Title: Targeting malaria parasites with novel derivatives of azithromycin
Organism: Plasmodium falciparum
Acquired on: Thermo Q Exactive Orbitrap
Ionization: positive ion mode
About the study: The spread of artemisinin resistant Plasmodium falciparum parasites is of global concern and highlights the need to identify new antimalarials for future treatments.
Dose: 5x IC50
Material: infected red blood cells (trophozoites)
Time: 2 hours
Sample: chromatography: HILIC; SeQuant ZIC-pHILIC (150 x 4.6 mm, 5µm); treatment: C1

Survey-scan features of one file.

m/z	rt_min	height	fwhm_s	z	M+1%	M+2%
205.082	15.68	4.8e4	11	-	-	-
179.982	15.68	3.9e4	13	-	-	-
130.123	15.68	2.9e4	8	-	-	-
243.981	15.68	2.6e4	13	-	-	-
142.026	15.70	9.3e4	15	-	-	-
165.988	15.70	4.9e4	13	-	-	-
239.920	15.70	4.4e4	11	-	-	-
194.033	15.70	4.1e4	17	-	-	-
223.946	15.70	2.3e4	13	-	-	-
94.930	15.71	1.2e5	5	-	-	-
201.964	15.71	4.7e4	14	-	-	-
658.567	15.71	3.9e4	8	-	-	-
164.008	15.71	3.3e4	14	-	-	-
217.938	15.73	4.0e4	15	-	-	-
282.840	15.75	5.5e4	15	-	-	-
332.258	15.75	2.7e4	19	-	-	-
590.778	15.75	2.5e4	14	-	-	-
606.753	15.76	4.2e4	8	-	-	-
177.055	15.76	3.1e4	10	-	-	-
194.877	15.78	5.8e4	23	-	-	-
360.814	15.78	4.2e4	7	-	-	-
797.214	15.78	3.4e4	4	-	-	-
398.762	15.78	2.4e4	8	-	-	-
156.102	15.78	2.3e4	20	-	-	-
658.700	15.80	7.5e4	10	-	-	-
234.869	15.80	5.6e4	19	-	-	-
162.900	15.80	5.5e4	25	-	-	-
250.843	15.80	3.4e4	13	-	-	-
218.111	15.80	3.2e4	9	-	-	-
288.007	15.80	3.2e4	8	-	-	-
255.894	15.80	2.8e4	9	-	-	-
94.930	15.81	1.6e5	6	-	-	-
178.874	15.81	8.2e4	13	-	-	-
343.306	15.81	7.8e4	39	1	33	-
298.813	15.81	7.4e4	10	-	-	-
309.059	15.81	6.5e4	12	-	-	-
130.159	15.81	5.2e4	27	-	-	-
260.858	15.81	4.4e4	9	-	-	-
498.402	15.81	3.9e4	14	-	-	-
316.815	15.81	3.7e4	11	-	-	-
